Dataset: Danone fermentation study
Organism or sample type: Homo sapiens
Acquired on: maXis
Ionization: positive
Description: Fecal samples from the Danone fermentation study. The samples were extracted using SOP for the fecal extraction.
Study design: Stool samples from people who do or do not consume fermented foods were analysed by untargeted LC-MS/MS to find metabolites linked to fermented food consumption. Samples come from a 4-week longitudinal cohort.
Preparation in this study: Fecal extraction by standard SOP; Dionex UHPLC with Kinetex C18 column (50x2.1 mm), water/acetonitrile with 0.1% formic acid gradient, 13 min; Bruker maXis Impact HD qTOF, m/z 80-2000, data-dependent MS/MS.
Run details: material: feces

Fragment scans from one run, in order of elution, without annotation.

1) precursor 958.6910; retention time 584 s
mz = { 87.0447, 99.0797, 117.0899, 175.1317, 447.2996, 505.3321, 563.3804, 621.4152, 679.4611, 680.4605, 737.5036, 795.5444, 853.5856, 911.6350, 956.2040, 956.7089, 957.1878, 958.6912 };
relInt = { 7, 9, 9, 9, 6, 9, 11, 12, 11, 8, 15, 9, 8, 11, 7, 6, 11, 100 };

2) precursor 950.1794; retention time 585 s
mz = { 99.0798, 117.0908, 157.1218, 175.1339, 186.1250, 215.1461, 244.1637, 273.1865, 447.2927, 505.3368, 563.3757, 621.4206, 737.5032, 795.5401, 945.6457, 946.1463, 946.6486, 947.1462 };
relInt = { 27, 56, 28, 52, 23, 36, 26, 44, 34, 25, 30, 32, 25, 26, 57, 100, 83, 33 };

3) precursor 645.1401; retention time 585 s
mz = { 81.0314, 117.0910, 175.1331, 186.1237, 215.1458, 233.1760, 247.8298, 267.1759, 273.1889, 302.2078, 389.2543, 409.2678, 438.2885, 447.2920, 496.3330, 505.3380, 563.3777, 621.4165 };
relInt = { 89, 85, 72, 55, 56, 53, 56, 59, 49, 54, 80, 62, 67, 100, 51, 64, 59, 77 };

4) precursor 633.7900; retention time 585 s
mz = { 87.0438, 99.0786, 101.0955, 108.0864, 117.0906, 137.1083, 157.1211, 175.1343, 186.1231, 195.1493, 195.8026, 196.1397, 215.1585, 233.1735, 244.1691, 273.1896, 505.3360, 631.4067 };
relInt = { 54, 29, 47, 76, 100, 68, 34, 80, 37, 29, 44, 30, 43, 58, 38, 37, 27, 39 };

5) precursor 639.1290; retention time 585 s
mz = { 81.0313, 99.0801, 117.0903, 175.1335, 186.1257, 247.8318, 267.1783, 325.2178, 351.2229, 380.2469, 389.2562, 409.2664, 438.2895, 447.2930, 496.3320, 505.3351, 563.3760, 621.4198 };
relInt = { 43, 54, 100, 45, 65, 72, 63, 58, 44, 53, 64, 94, 44, 75, 43, 51, 44, 42 };

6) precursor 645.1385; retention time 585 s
mz = { 81.0314, 99.0804, 117.0910, 157.1228, 186.1245, 215.1464, 233.1725, 247.8309, 267.1804, 273.1825, 305.8715, 325.2218, 389.2504, 409.2653, 447.2919, 505.3340, 563.3797, 621.4149 };
relInt = { 47, 67, 89, 49, 69, 46, 51, 88, 63, 52, 77, 56, 70, 59, 73, 77, 83, 100 };

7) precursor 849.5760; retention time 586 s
mz = { 87.0446, 115.0742, 143.8164, 157.1246, 186.1235, 637.3037, 750.5433, 805.5174, 808.0209, 826.5621, 827.0724, 845.0759, 845.5719, 846.0904, 846.5748, 847.0877, 847.6013, 849.5738 };
relInt = { 9, 9, 6, 6, 6, 5, 5, 6, 5, 8, 10, 8, 5, 6, 8, 21, 20, 100 };

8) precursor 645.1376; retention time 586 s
mz = { 81.0307, 99.0801, 117.0906, 186.1232, 247.8300, 248.1672, 267.1771, 273.1895, 305.8719, 380.2430, 389.2523, 409.2621, 438.2910, 447.2931, 467.3106, 505.3354, 563.3787, 621.4146 };
relInt = { 51, 43, 71, 66, 63, 35, 90, 50, 45, 47, 84, 39, 54, 100, 58, 85, 58, 66 };

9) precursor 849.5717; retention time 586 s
mz = { 87.0444, 99.0779, 157.1202, 177.1195, 337.1098, 372.2470, 679.4719, 805.5405, 826.5714, 827.0630, 845.0793, 845.5819, 846.8957, 847.0005, 847.0934, 847.2290, 847.5980, 849.5713 };
relInt = { 5, 7, 19, 5, 5, 4, 4, 4, 13, 14, 8, 9, 7, 4, 21, 6, 34, 100 };

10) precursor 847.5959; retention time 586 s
mz = { 99.0780, 115.0749, 158.1257, 337.1050, 798.5282, 807.9966, 826.5662, 827.0640, 827.5766, 843.5512, 843.9849, 844.0549, 844.5125, 844.5670, 845.0946, 845.5615, 845.6530, 847.6011 };
relInt = { 26, 16, 20, 22, 17, 18, 30, 33, 31, 78, 21, 100, 26, 93, 77, 22, 26, 46 };

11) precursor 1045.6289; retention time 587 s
mz = { 337.1064, 959.6534, 960.1295, 960.1687, 960.6651, 961.1683, 961.6710, 962.1738, 962.6594 };
relInt = { 6, 7, 8, 8, 100, 79, 48, 24, 10 };

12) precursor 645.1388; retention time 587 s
mz = { 99.0806, 117.0909, 175.1329, 186.1248, 215.1449, 233.1740, 247.8285, 267.1765, 305.8705, 325.2183, 389.2538, 409.2679, 438.2867, 447.2923, 467.3075, 505.3369, 563.3766, 621.4218 };
relInt = { 82, 87, 56, 98, 65, 63, 94, 100, 64, 57, 74, 63, 67, 75, 55, 86, 58, 83 };

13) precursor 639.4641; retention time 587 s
mz = { 81.0311, 117.0913, 157.1045, 157.1183, 175.1333, 186.1256, 215.1487, 247.8285, 267.1752, 380.2458, 389.2557, 409.2665, 438.2939, 447.2926, 467.3110, 496.3327, 505.3307, 621.4121 };
relInt = { 99, 79, 56, 47, 67, 57, 48, 69, 50, 54, 77, 69, 76, 100, 57, 68, 60, 54 };

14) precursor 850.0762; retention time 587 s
mz = { 157.1221, 159.1288, 233.1798, 264.1803, 337.1074, 365.1353, 565.4218, 797.5634, 806.0434, 806.5255, 826.5720, 827.0806, 827.5675, 847.1076, 847.5997, 847.6893, 848.0926, 850.0757 };
relInt = { 8, 6, 4, 5, 5, 4, 6, 5, 5, 5, 6, 7, 5, 27, 22, 5, 8, 100 };

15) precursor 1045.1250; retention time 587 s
mz = { 959.6514, 960.1405, 960.6709, 961.0707, 961.1682, 961.6722, 962.1781, 962.6804 };
relInt = { 12, 8, 98, 4, 100, 61, 24, 9 };

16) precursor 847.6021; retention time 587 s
mz = { 87.0420, 157.1247, 207.1430, 365.1338, 648.1017, 799.5247, 806.5274, 821.0709, 826.5703, 827.0848, 827.1368, 843.5480, 844.0626, 844.5727, 845.0784, 845.5670, 845.6188, 847.5990 };
relInt = { 29, 58, 17, 25, 19, 17, 16, 18, 35, 48, 24, 61, 98, 76, 96, 21, 32, 100 };

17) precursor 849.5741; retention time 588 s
mz = { 81.0309, 87.0452, 117.0900, 157.1244, 337.1006, 798.0538, 805.5477, 826.5780, 827.0773, 827.5795, 828.1062, 845.6190, 846.0937, 846.2662, 846.5848, 847.1093, 847.6009, 849.5755 };
relInt = { 5, 6, 13, 8, 8, 11, 10, 13, 7, 8, 6, 6, 8, 7, 7, 31, 23, 100 };

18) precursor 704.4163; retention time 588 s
mz = { 257.1343, 313.2000, 365.0905, 365.1336, 366.1387, 435.9646, 506.3361, 648.1122, 648.1750, 648.4430, 648.7823, 649.1088, 649.4502, 668.4841, 700.4821, 701.1076, 701.1786, 701.4644 };
relInt = { 6, 6, 10, 100, 16, 6, 5, 56, 12, 46, 31, 11, 17, 5, 5, 9, 5, 11 };

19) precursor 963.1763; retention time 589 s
mz = { 959.1893, 959.6442, 960.1453, 960.6663, 961.1685, 961.6707 };
relInt = { 4, 11, 13, 99, 100, 59 };

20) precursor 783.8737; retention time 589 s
mz = { 99.0837, 100.8667, 117.0893, 157.1265, 187.0370, 273.1894, 302.2035, 313.1971, 353.8966, 447.2885, 743.4051, 780.5622, 781.2029, 781.5601, 781.6134, 781.8795, 782.2218, 783.8740 };
relInt = { 9, 5, 11, 6, 9, 7, 6, 7, 6, 6, 6, 6, 11, 7, 6, 13, 19, 100 };

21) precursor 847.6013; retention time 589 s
mz = { 87.0413, 99.0790, 157.1223, 337.1041, 805.5175, 821.0543, 821.5599, 826.5724, 827.0732, 843.5579, 843.8164, 844.0548, 844.5746, 845.0778, 845.5778, 845.6224, 846.0754, 847.6000 };
relInt = { 25, 26, 21, 33, 19, 26, 18, 20, 31, 85, 18, 72, 100, 58, 56, 29, 22, 96 };

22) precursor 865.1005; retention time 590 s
mz = { 87.0433, 159.1369, 177.1218, 190.8995, 337.1061, 371.2439, 581.4341, 845.5809, 860.5672, 860.9055, 861.2642, 861.5865, 861.7070, 862.1185, 862.6119, 863.1288, 863.5788, 865.1058 };
relInt = { 6, 4, 5, 5, 6, 5, 6, 4, 9, 11, 17, 10, 5, 17, 15, 4, 10, 100 };

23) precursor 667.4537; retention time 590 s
mz = { 81.0316, 87.0439, 115.0733, 117.0934, 233.1771, 257.1596, 365.1450, 445.2754, 467.3088, 648.1024, 648.4429, 648.7796, 663.4598, 664.4467, 665.4614, 665.5806, 665.7979, 667.4564 };
relInt = { 8, 17, 8, 15, 8, 7, 11, 7, 8, 13, 49, 11, 8, 13, 10, 13, 9, 100 };

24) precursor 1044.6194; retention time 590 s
mz = { 337.0987, 959.6419, 960.1433, 960.6729, 960.8481, 961.1698, 961.6715, 961.8288, 962.1741, 962.6819 };
relInt = { 8, 24, 33, 88, 5, 100, 43, 4, 32, 15 };

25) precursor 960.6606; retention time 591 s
mz = { 87.0432, 99.0798, 447.2901, 505.3312, 563.3729, 621.4177, 679.4619, 680.4615, 795.5423, 853.5863, 936.6356, 937.1369, 937.6377, 957.1640, 957.6660, 958.1846, 958.6906, 960.6636 };
relInt = { 2, 1, 1, 1, 2, 2, 2, 1, 2, 1, 2, 2, 2, 6, 6, 18, 17, 100 };

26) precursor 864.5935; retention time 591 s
mz = { 81.0318, 87.0453, 157.1210, 186.1276, 258.1636, 273.1951, 293.1963, 817.5790, 860.2473, 860.5739, 860.8047, 860.9225, 861.2593, 861.6031, 861.9271, 862.1173, 862.6212, 864.6013 };
relInt = { 8, 11, 8, 5, 7, 5, 5, 5, 11, 29, 5, 17, 20, 7, 6, 18, 15, 100 };

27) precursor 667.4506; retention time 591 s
mz = { 87.0434, 175.1402, 186.1243, 229.1506, 267.1759, 286.8532, 323.2106, 325.2010, 365.1411, 366.1498, 438.2862, 564.3845, 648.1157, 648.4351, 648.7794, 665.1274, 665.9500, 667.4566 };
relInt = { 7, 9, 17, 6, 7, 7, 9, 6, 9, 9, 11, 7, 28, 9, 13, 9, 9, 100 };

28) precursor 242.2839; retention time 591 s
mz = { 133.9735, 176.0663, 197.9856, 228.8879, 242.2862 };
relInt = { 4, 4, 3, 4, 100 };

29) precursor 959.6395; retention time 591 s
mz = { 87.0435, 117.0930, 447.2947, 505.3336, 563.3792, 621.4199, 679.4603, 737.5082, 795.5469, 796.5502, 853.5917, 936.6492, 937.1446, 955.7032, 957.1654, 957.6676, 958.0795, 959.6431 };
relInt = { 9, 6, 6, 4, 7, 6, 10, 8, 6, 4, 5, 6, 10, 5, 30, 34, 5, 100 };

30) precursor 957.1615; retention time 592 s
mz = { 87.0435, 117.0898, 389.2513, 447.2957, 505.3383, 563.3813, 621.4230, 679.4604, 680.4675, 737.5093, 795.5464, 796.5463, 853.5911, 911.6332, 936.6298, 937.1450, 937.6293, 957.1642 };
relInt = { 69, 33, 41, 32, 25, 36, 50, 72, 22, 34, 47, 22, 36, 24, 54, 33, 30, 100 };

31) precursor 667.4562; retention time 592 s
mz = { 81.0306, 87.0442, 117.0908, 197.1129, 203.1335, 215.1487, 223.1018, 244.1692, 267.1820, 365.1375, 448.2904, 642.3602, 648.1057, 648.4441, 648.7393, 663.4695, 665.4623, 667.4568 };
relInt = { 4, 8, 9, 3, 3, 3, 3, 7, 7, 4, 3, 3, 12, 12, 3, 5, 6, 100 };

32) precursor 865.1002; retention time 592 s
mz = { 101.0721, 157.1244, 365.1287, 487.3319, 645.9371, 841.5592, 860.5706, 860.9152, 861.2512, 861.5851, 861.8246, 862.1163, 862.2422, 862.6236, 863.1168, 863.4417, 863.5721, 865.0988 };
relInt = { 7, 8, 8, 6, 5, 6, 5, 27, 13, 14, 6, 21, 7, 25, 4, 6, 15, 100 };

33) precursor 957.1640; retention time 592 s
mz = { 87.0436, 117.0904, 389.2490, 505.3305, 563.3787, 621.4209, 679.4676, 737.4984, 795.5422, 796.5537, 853.5886, 911.6227, 936.6373, 937.1423, 937.6374, 938.1431, 955.1991, 957.1656 };
relInt = { 50, 25, 22, 22, 25, 31, 30, 31, 30, 25, 40, 20, 31, 55, 15, 17, 24, 100 };

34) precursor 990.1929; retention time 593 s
mz = { 117.0919, 175.0053, 337.1114, 563.3816, 648.1200, 737.5015, 795.5481, 903.1374, 960.1596, 960.6495, 961.1558, 969.6647, 986.7045, 987.2112, 987.7093, 988.2155, 988.6873, 990.1921 };
relInt = { 9, 3, 5, 5, 5, 4, 6, 4, 6, 5, 10, 5, 9, 20, 13, 6, 49, 100 };

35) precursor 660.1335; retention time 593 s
mz = { 115.0755, 117.0907, 186.1271, 215.1491, 233.1729, 248.1629, 266.8401, 267.1792, 273.1912, 276.8403, 302.2065, 389.2507, 447.2891, 657.1021, 657.4440, 657.7776, 658.1157, 658.4526 };
relInt = { 10, 26, 17, 10, 11, 11, 9, 12, 13, 11, 9, 11, 10, 19, 73, 100, 33, 12 };

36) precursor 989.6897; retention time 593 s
mz = { 99.0822, 337.1068, 387.2415, 505.3441, 619.4042, 621.4125, 679.4540, 737.5056, 853.5825, 960.6561, 961.1687, 986.2023, 986.7057, 987.2145, 987.5510, 987.7012, 988.1896, 989.6839 };
relInt = { 3, 4, 3, 5, 4, 4, 3, 3, 3, 6, 4, 6, 6, 20, 3, 15, 4, 100 };

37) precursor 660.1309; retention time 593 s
mz = { 81.0299, 99.0789, 117.0930, 175.1325, 272.1802, 293.1790, 313.2049, 360.2467, 387.2378, 409.2724, 496.3401, 505.3490, 656.7687, 657.4404, 657.7761, 658.0998, 658.4418, 658.4860 };
relInt = { 12, 12, 15, 23, 13, 10, 12, 12, 12, 11, 11, 10, 10, 65, 100, 38, 21, 13 };

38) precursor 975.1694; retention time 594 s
mz = { 87.0432, 117.0928, 159.1414, 175.1328, 215.1419, 326.8654, 330.2203, 447.2951, 545.3597, 912.6343, 952.6693, 970.6730, 971.1577, 972.1777, 972.7136, 973.3690, 973.6569, 975.1672 };
relInt = { 10, 11, 11, 13, 20, 8, 8, 8, 8, 8, 9, 10, 10, 20, 16, 8, 37, 100 };

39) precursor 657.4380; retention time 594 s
mz = { 101.0973, 157.1264, 273.1813, 329.1966, 331.2075, 337.1008, 354.2539, 380.2464, 389.2491, 408.2635, 467.3094, 496.3268, 496.8247, 525.3542, 653.7683, 654.4397, 655.7737, 657.4409 };
relInt = { 37, 19, 13, 14, 17, 13, 14, 13, 17, 23, 14, 16, 14, 30, 16, 13, 19, 100 };

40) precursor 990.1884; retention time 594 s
mz = { 99.0808, 117.0902, 337.1001, 563.3752, 621.4232, 679.4528, 680.4666, 737.5103, 795.5590, 960.6678, 985.7421, 986.2004, 986.6953, 987.2025, 987.7155, 988.2072, 988.6829, 990.1892 };
relInt = { 3, 2, 2, 3, 2, 4, 3, 3, 3, 5, 2, 4, 4, 13, 18, 4, 26, 100 };

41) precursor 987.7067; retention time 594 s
mz = { 87.0442, 101.0950, 117.0882, 504.3176, 505.3333, 563.3804, 621.4136, 735.4847, 737.5171, 795.5551, 853.5773, 854.6011, 901.6168, 911.6265, 960.6623, 969.6730, 984.7230, 987.7205 };
relInt = { 13, 19, 19, 12, 16, 23, 25, 13, 33, 28, 20, 12, 19, 12, 16, 12, 27, 100 };

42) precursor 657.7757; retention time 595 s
mz = { 81.0304, 87.0428, 115.0769, 117.0868, 200.1207, 267.1745, 313.2002, 331.2122, 337.1088, 389.2492, 409.2595, 438.2909, 447.2925, 496.3360, 505.3453, 654.4232, 655.7932, 657.7754 };
relInt = { 28, 27, 16, 15, 25, 26, 25, 18, 14, 23, 14, 16, 18, 23, 15, 23, 25, 100 };

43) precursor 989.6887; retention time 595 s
mz = { 87.0437, 99.0791, 117.0896, 273.1901, 505.3352, 563.3890, 621.4248, 679.4533, 795.5488, 853.5887, 911.6290, 979.7075, 985.2148, 986.1948, 986.7000, 987.2099, 987.7166, 989.6882 };
relInt = { 2, 2, 2, 2, 2, 2, 3, 3, 3, 2, 1, 2, 2, 5, 7, 16, 20, 100 };

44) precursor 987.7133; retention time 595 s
mz = { 273.1914, 337.1047, 505.3465, 563.3765, 564.3821, 621.4241, 677.4527, 679.4573, 737.5123, 796.5410, 853.5806, 911.6383, 979.1913, 984.2132, 984.7361, 985.7344, 986.1972, 987.7128 };
relInt = { 12, 11, 13, 14, 15, 16, 11, 20, 11, 12, 12, 28, 11, 11, 22, 12, 18, 100 };

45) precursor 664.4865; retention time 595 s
mz = { 115.0734, 117.0915, 186.1277, 244.1649, 267.1786, 273.1897, 286.8611, 313.1986, 325.2201, 380.2466, 409.2700, 447.2928, 496.8433, 503.3181, 505.3438, 563.3798, 621.4111, 661.4565 };
relInt = { 41, 100, 52, 82, 58, 43, 39, 38, 45, 78, 48, 80, 39, 52, 54, 84, 44, 44 };

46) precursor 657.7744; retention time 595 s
mz = { 81.0325, 99.0828, 117.0911, 175.1302, 185.1222, 273.1894, 286.8600, 380.2428, 409.2794, 437.2699, 438.2874, 447.2918, 505.3394, 524.3421, 525.3463, 564.3801, 621.4224, 657.7769 };
relInt = { 20, 15, 25, 13, 13, 14, 13, 15, 15, 13, 34, 13, 16, 13, 13, 14, 14, 100 };

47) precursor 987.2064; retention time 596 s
mz = { 87.0429, 99.0795, 117.0890, 273.1842, 337.1013, 447.2937, 505.3299, 563.3701, 621.4220, 679.4562, 737.4966, 795.5541, 796.5477, 853.5759, 911.6188, 969.6681, 984.7233, 987.2054 };
relInt = { 14, 10, 22, 14, 13, 30, 20, 12, 30, 23, 31, 33, 11, 17, 20, 20, 15, 100 };

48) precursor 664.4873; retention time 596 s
mz = { 81.0304, 87.0440, 99.0797, 117.0901, 157.1188, 175.1341, 186.1227, 215.1446, 305.8740, 325.2201, 331.2145, 389.2488, 438.2897, 447.2894, 503.3256, 505.3401, 563.3760, 621.4256 };
relInt = { 100, 69, 72, 97, 56, 62, 88, 64, 73, 98, 65, 73, 94, 72, 67, 77, 65, 66 };

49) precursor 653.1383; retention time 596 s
mz = { 87.0457, 99.0804, 117.0915, 337.1044, 338.1083, 649.4407 };
relInt = { 6, 6, 5, 100, 29, 4 };

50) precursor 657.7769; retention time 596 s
mz = { 81.0322, 87.0420, 90.9781, 99.0788, 115.0755, 117.0904, 157.1054, 157.1238, 197.1185, 247.1617, 267.1750, 305.8707, 389.2556, 447.2915, 467.3080, 621.4206, 655.7899, 657.7740 };
relInt = { 28, 13, 13, 18, 19, 62, 14, 20, 18, 16, 29, 14, 23, 21, 25, 14, 18, 100 };

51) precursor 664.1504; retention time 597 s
mz = { 117.0911, 175.1331, 186.1231, 244.1653, 267.1781, 286.8609, 325.2203, 389.2515, 409.2706, 429.2802, 438.2887, 447.2945, 467.8115, 496.3297, 496.8293, 505.3295, 563.3776, 621.4166 };
relInt = { 100, 51, 52, 36, 79, 47, 43, 55, 53, 37, 80, 66, 41, 47, 37, 45, 57, 67 };

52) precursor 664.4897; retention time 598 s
mz = { 81.0314, 117.0900, 175.1328, 186.1228, 215.1473, 244.1661, 247.8300, 267.1777, 273.1880, 305.8718, 325.2195, 389.2520, 409.2611, 438.2879, 447.2973, 505.3346, 563.3766, 621.4218 };
relInt = { 57, 100, 49, 85, 56, 50, 60, 76, 52, 70, 48, 88, 50, 55, 64, 59, 72, 72 };

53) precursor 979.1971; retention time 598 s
mz = { 115.0742, 117.0898, 175.1319, 186.1200, 215.1430, 273.1871, 302.2070, 447.2977, 505.3315, 679.4744, 737.5087, 853.5858, 911.6260, 974.6696, 975.1671, 975.6772, 976.1730, 976.6760 };
relInt = { 21, 41, 39, 18, 25, 38, 28, 16, 20, 23, 21, 19, 17, 70, 100, 85, 31, 20 };

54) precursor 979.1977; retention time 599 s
mz = { 87.0441, 157.1060, 175.1322, 233.1763, 244.1702, 418.7872, 447.3041, 505.3390, 563.3792, 621.4312, 679.4572, 795.5444, 853.5941, 974.6694, 975.1641, 975.6695, 976.1646, 976.6710 };
relInt = { 25, 18, 33, 20, 16, 16, 21, 18, 20, 16, 20, 39, 17, 44, 100, 60, 27, 19 };

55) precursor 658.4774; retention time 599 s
mz = { 81.0307, 117.0895, 175.1304, 186.1242, 233.1749, 247.8305, 273.1884, 305.8754, 380.2457, 409.2765, 438.2887, 438.7931, 447.2959, 467.3084, 467.8162, 496.3309, 505.3333, 525.3495 };
relInt = { 76, 85, 59, 72, 86, 64, 58, 75, 82, 70, 91, 100, 60, 76, 62, 61, 61, 86 };

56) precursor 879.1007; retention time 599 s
mz = { 157.1185, 217.1036, 293.1985, 517.3513, 647.4091, 822.5692, 844.0726, 845.3719, 849.5710, 855.5936, 856.5950, 875.2477, 875.6251, 875.6922, 876.1226, 876.6227, 877.1267, 879.0996 };
relInt = { 5, 5, 5, 4, 5, 4, 5, 4, 5, 16, 5, 6, 5, 6, 49, 20, 14, 100 };

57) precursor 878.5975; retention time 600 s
mz = { 99.0820, 157.1225, 215.1595, 337.1047, 668.4543, 855.5862, 856.0886, 856.5966, 857.1212, 860.2476, 874.7247, 875.0866, 875.2640, 875.6109, 876.1237, 876.2391, 876.6204, 878.5961 };
relInt = { 5, 13, 7, 7, 4, 10, 11, 11, 4, 4, 4, 5, 6, 4, 10, 5, 24, 100 };

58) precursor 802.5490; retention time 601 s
mz = { 81.0325, 87.0461, 99.0822, 200.1226, 215.1483, 229.1424, 503.3008, 516.3420, 551.9695, 609.6583, 727.9808, 765.7598, 783.5323, 799.5697, 800.5518, 800.8901, 801.0475, 802.5419 };
relInt = { 11, 20, 15, 17, 10, 12, 12, 12, 11, 10, 11, 9, 10, 17, 83, 60, 11, 100 };

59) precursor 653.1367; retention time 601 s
mz = { 87.0450, 108.0864, 117.0905, 175.1349, 337.1059, 338.1111 };
relInt = { 5, 9, 12, 5, 100, 17 };

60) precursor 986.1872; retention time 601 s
mz = { 87.0439, 99.0814, 117.0899, 447.2910, 505.3352, 563.3790, 621.4226, 679.4635, 737.5068, 795.5488, 796.5528, 853.5905, 854.6004, 911.6248, 965.6693, 966.1651, 969.6760, 986.1867 };
relInt = { 35, 54, 31, 38, 66, 75, 79, 92, 100, 72, 45, 68, 31, 46, 44, 29, 33, 86 };
